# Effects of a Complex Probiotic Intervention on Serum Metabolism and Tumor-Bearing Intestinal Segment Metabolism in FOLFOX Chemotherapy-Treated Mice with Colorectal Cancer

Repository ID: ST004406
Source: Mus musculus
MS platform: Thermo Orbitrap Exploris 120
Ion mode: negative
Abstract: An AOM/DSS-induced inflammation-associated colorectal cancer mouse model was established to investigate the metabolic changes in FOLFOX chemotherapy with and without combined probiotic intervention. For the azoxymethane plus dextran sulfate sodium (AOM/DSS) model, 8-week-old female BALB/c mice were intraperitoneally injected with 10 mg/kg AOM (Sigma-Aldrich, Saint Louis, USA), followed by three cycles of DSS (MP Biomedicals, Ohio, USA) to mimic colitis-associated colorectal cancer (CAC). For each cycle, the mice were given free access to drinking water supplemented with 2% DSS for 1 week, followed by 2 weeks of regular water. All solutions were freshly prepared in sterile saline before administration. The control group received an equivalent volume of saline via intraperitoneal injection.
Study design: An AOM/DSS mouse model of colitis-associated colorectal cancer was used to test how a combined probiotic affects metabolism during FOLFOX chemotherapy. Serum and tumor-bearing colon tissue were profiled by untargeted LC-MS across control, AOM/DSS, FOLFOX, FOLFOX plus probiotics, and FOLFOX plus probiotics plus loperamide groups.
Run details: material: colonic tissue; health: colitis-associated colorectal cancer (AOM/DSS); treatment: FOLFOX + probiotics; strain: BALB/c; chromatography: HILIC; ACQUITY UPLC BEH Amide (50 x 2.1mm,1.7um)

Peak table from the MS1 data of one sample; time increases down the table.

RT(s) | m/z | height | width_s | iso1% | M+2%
234 | 365.031 | 1.6e5 | 10 | - | -
235 | 233.077 | 6.6e5 | 4 | 9 | -
235 | 236.004 | 4.4e5 | 14 | 7 | -
235 | 243.098 | 2.8e5 | 3 | - | -
235 | 172.957 | 2.4e5 | 10 | - | -
236 | 226.996 | 1.3e6 | 5 | 6 | -
236 | 274.104 | 5.5e5 | 3 | - | -
236 | 258.156 | 2.9e5 | 5 | - | -
236 | 321.129 | 2.5e5 | 4 | - | -
236 | 239.039 | 2.0e5 | 8 | - | -
236 | 258.038 | 2.0e5 | 4 | - | -
236 | 308.998 | 1.8e5 | 4 | - | -
236 | 296.037 | 1.7e5 | 6 | - | -
236 | 283.104 | 1.6e5 | 6 | - | -
236 | 323.028 | 1.3e6 | 4 | 10 | -
236 | 201.025 | 1.0e6 | 15 | 12 | 15
236 | 219.062 | 7.5e5 | 3 | - | -
236 | 260.088 | 3.9e5 | 5 | - | -
236 | 239.114 | 3.6e5 | 4 | - | -
236 | 202.035 | 3.0e5 | 3 | - | -
236 | 405.031 | 2.3e5 | 4 | - | -
237 | 307.114 | 7.1e5 | 4 | 12 | -
237 | 217.002 | 6.7e5 | 14 | 8 | -
237 | 96.969 | 4.1e5 | 13 | - | -
237 | 312.108 | 4.1e5 | 4 | 14 | -
237 | 353.076 | 3.5e5 | 3 | - | -
237 | 299.005 | 1.7e5 | 12 | - | -
238 | 257.006 | 8.5e5 | 5 | 7 | -
238 | 321.087 | 7.0e5 | 4 | 11 | -
238 | 278.000 | 2.2e5 | 8 | - | -
238 | 560.139 | 2.1e5 | 4 | - | -
238 | 244.141 | 2.0e5 | 3 | - | -
238 | 225.049 | 2.0e5 | 3 | - | -
238 | 173.965 | 1.9e5 | 7 | - | -
238 | 343.068 | 1.7e5 | 4 | - | -
238 | 185.056 | 1.5e5 | 3 | - | -
238 | 154.947 | 1.5e5 | 11 | - | -
238 | 203.067 | 1.1e6 | 5 | - | -
238 | 210.972 | 6.9e5 | 7 | - | -
238 | 194.905 | 6.2e5 | 10 | - | -
239 | 354.973 | 1.9e6 | 2 | 6 | -
239 | 288.949 | 1.8e6 | 2 | - | -
239 | 270.938 | 9.6e5 | 3 | - | -
239 | 420.994 | 4.5e5 | 3 | - | -
239 | 419.053 | 2.2e5 | 3 | - | -
239 | 171.006 | 1.8e5 | 4 | - | -
240 | 97.959 | 1.4e6 | 4 | - | -
240 | 236.883 | 1.1e6 | 4 | - | -
240 | 314.863 | 9.5e5 | 4 | 17 | 23
240 | 254.893 | 9.0e5 | 4 | - | -
240 | 330.840 | 5.4e5 | 4 | - | -
240 | 156.926 | 4.5e5 | 4 | - | -
240 | 198.918 | 3.6e5 | 4 | - | -
240 | 198.927 | 3.6e5 | 4 | - | -
240 | 176.933 | 3.3e5 | 4 | - | -
240 | 179.882 | 2.8e5 | 4 | - | -
240 | 175.936 | 2.8e5 | 4 | - | -
240 | 276.875 | 2.8e5 | 2 | - | -
240 | 275.021 | 2.3e5 | 4 | - | -
240 | 434.811 | 2.1e5 | 4 | - | -
240 | 197.921 | 1.7e5 | 2 | - | -
240 | 217.908 | 1.5e5 | 4 | - | -
240 | 220.938 | 1.5e5 | 4 | - | -
241 | 259.838 | 1.1e6 | 4 | - | -
241 | 218.904 | 9.1e5 | 4 | - | -
241 | 450.799 | 7.9e5 | 4 | - | -
241 | 330.850 | 7.2e5 | 4 | - | -
241 | 316.871 | 3.2e5 | 4 | - | -
241 | 234.879 | 2.6e5 | 4 | - | -
241 | 428.818 | 2.3e5 | 3 | - | -
241 | 218.913 | 1.8e5 | 4 | - | -
241 | 238.879 | 1.8e5 | 4 | - | -
241 | 332.846 | 1.6e5 | 3 | - | -
242 | 352.831 | 1.6e6 | 4 | - | -
242 | 456.806 | 1.1e6 | 4 | - | -
242 | 472.780 | 1.0e6 | 4 | - | -
242 | 434.826 | 9.1e5 | 4 | - | -
242 | 196.885 | 6.4e5 | 4 | - | -
242 | 592.729 | 3.8e5 | 3 | - | -
242 | 488.754 | 3.1e5 | 4 | - | -
242 | 354.827 | 3.0e5 | 4 | - | -
242 | 570.746 | 2.9e5 | 4 | - | -
242 | 563.122 | 2.7e5 | 4 | - | -
242 | 576.755 | 2.5e5 | 4 | - | -
242 | 554.776 | 2.2e5 | 4 | - | -
242 | 474.777 | 2.2e5 | 4 | - | -
242 | 368.805 | 1.7e5 | 4 | - | -
243 | 606.072 | 8.1e5 | 3 | - | -
243 | 288.986 | 7.0e5 | 3 | - | -
243 | 274.104 | 3.6e5 | 4 | - | -
243 | 178.962 | 3.6e5 | 6 | - | -
243 | 372.070 | 3.2e5 | 3 | - | -
243 | 118.942 | 2.8e5 | 4 | - | -
243 | 218.944 | 2.6e5 | 2 | - | -
243 | 254.864 | 2.1e5 | 3 | - | -
243 | 178.950 | 1.8e5 | 6 | - | -
243 | 270.938 | 8.6e5 | 19 | - | -
243 | 251.958 | 7.7e5 | 3 | - | -
243 | 226.996 | 7.2e5 | 4 | - | -
243 | 266.957 | 6.3e5 | 3 | - | -
243 | 313.003 | 5.9e5 | 23 | - | -
243 | 200.944 | 4.9e5 | 3 | - | -
243 | 210.910 | 4.6e5 | 3 | - | -
243 | 196.894 | 4.4e5 | 3 | - | -
243 | 181.937 | 3.2e5 | 4 | - | -
243 | 330.969 | 3.0e5 | 2 | - | -
243 | 312.855 | 2.6e5 | 4 | - | -
243 | 269.942 | 2.5e5 | 19 | - | -
243 | 177.003 | 2.4e5 | 9 | - | -
243 | 253.914 | 2.4e5 | 3 | - | -
243 | 309.855 | 2.2e5 | 3 | - | -
243 | 216.918 | 2.1e5 | 4 | - | -
243 | 368.038 | 2.1e5 | 3 | - | -
243 | 282.947 | 2.0e5 | 3 | - | -
243 | 310.854 | 2.0e5 | 3 | - | -
243 | 242.936 | 2.0e5 | 3 | - | -
243 | 260.873 | 2.0e5 | 3 | - | -
243 | 230.934 | 2.0e5 | 3 | - | -
243 | 444.021 | 1.8e5 | 3 | - | -
243 | 298.921 | 1.8e5 | 3 | - | -
243 | 350.882 | 1.7e5 | 3 | - | -
243 | 287.146 | 1.7e5 | 4 | - | -
243 | 306.856 | 1.7e5 | 3 | - | -
243 | 208.937 | 1.6e5 | 4 | - | -
243 | 312.985 | 1.5e5 | 20 | - | -
243 | 189.051 | 1.5e5 | 3 | - | -
244 | 78.959 | 1.5e6 | 10 | - | -
244 | 153.991 | 9.0e5 | 3 | - | -
244 | 257.006 | 4.8e5 | 12 | - | -
244 | 314.964 | 2.3e5 | 6 | - | -
244 | 424.048 | 2.1e5 | 5 | - | -
244 | 243.986 | 2.1e5 | 3 | - | -
244 | 384.982 | 1.8e5 | 5 | - | -
244 | 188.962 | 1.5e5 | 6 | - | -
244 | 312.007 | 1.4e5 | 19 | - | -
245 | 111.008 | 1.9e6 | 4 | 5 | -
245 | 346.055 | 8.4e5 | 6 | 11 | -
245 | 132.030 | 7.9e5 | 13 | - | -
245 | 420.010 | 2.4e5 | 3 | - | -
245 | 192.987 | 2.1e5 | 6 | - | -
245 | 274.056 | 1.0e6 | 3 | 11 | -
245 | 258.985 | 7.2e5 | 6 | 6 | -
245 | 225.007 | 4.3e5 | 3 | - | -
245 | 338.988 | 4.1e5 | 3 | - | -
245 | 268.916 | 3.5e5 | 6 | - | -
245 | 298.032 | 3.3e5 | 3 | - | -
245 | 266.052 | 3.2e5 | 3 | - | -
245 | 290.098 | 2.5e5 | 3 | - | -
245 | 246.967 | 2.2e5 | 6 | - | -
245 | 260.088 | 2.1e5 | 6 | - | -
245 | 271.063 | 1.9e5 | 3 | - | -
245 | 288.940 | 1.8e5 | 4 | - | -
245 | 239.016 | 1.6e5 | 19 | - | -
246 | 325.034 | 1.1e6 | 3 | - | -
246 | 201.025 | 9.4e5 | 25 | - | -
246 | 287.016 | 8.6e5 | 6 | 10 | -
246 | 429.090 | 4.1e5 | 3 | - | -
246 | 236.987 | 3.8e5 | 15 | - | -
246 | 404.046 | 3.6e5 | 6 | 13 | -
246 | 415.063 | 2.3e5 | 3 | - | -
246 | 250.993 | 2.0e5 | 6 | - | -
246 | 341.003 | 1.5e5 | 4 | - | -
246 | 324.944 | 1.4e5 | 5 | - | -
247 | 487.096 | 1.5e6 | 3 | - | -
247 | 171.006 | 1.1e6 | 5 | - | -
247 | 613.138 | 6.0e5 | 3 | - | -
247 | 306.076 | 3.6e5 | 22 | 15 | -
247 | 99.006 | 3.5e5 | 24 | - | -
247 | 547.118 | 2.2e5 | 5 | - | -
247 | 261.001 | 2.2e5 | 7 | - | -
247 | 303.082 | 1.2e6 | 3 | - | -
247 | 457.085 | 3.6e5 | 3 | - | -
247 | 136.964 | 3.3e5 | 3 | - | -
247 | 399.008 | 3.1e5 | 5 | - | -
247 | 285.072 | 3.1e5 | 3 | - | -
247 | 283.028 | 1.5e5 | 21 | - | -
248 | 566.122 | 6.5e5 | 5 | 23 | -
248 | 216.135 | 5.6e5 | 5 | 9 | -
248 | 319.006 | 4.0e5 | 6 | - | -
248 | 210.991 | 3.7e5 | 3 | - | -
248 | 326.978 | 2.4e5 | 6 | - | -
248 | 306.988 | 1.8e5 | 6 | - | -
248 | 335.041 | 1.6e5 | 3 | - | -
248 | 308.977 | 1.5e5 | 4 | - | -
249 | 604.208 | 8.9e5 | 3 | 24 | -
249 | 228.975 | 5.6e5 | 6 | - | -
249 | 311.014 | 4.7e5 | 8 | - | -
249 | 607.182 | 3.5e5 | 6 | 21 | -
249 | 291.082 | 3.4e5 | 3 | - | -
249 | 211.001 | 2.8e5 | 8 | - | -
249 | 634.182 | 2.5e5 | 3 | 26 | -
249 | 459.030 | 2.5e5 | 5 | - | -
249 | 368.998 | 2.3e5 | 5 | - | -
249 | 443.139 | 2.1e5 | 3 | - | -
249 | 225.062 | 1.8e5 | 3 | - | -
249 | 246.986 | 1.8e5 | 6 | - | -
249 | 544.187 | 1.8e5 | 3 | - | -
249 | 214.011 | 1.6e5 | 6 | - | -
249 | 216.957 | 1.6e5 | 7 | - | -
249 | 390.980 | 1.5e5 | 17 | - | -
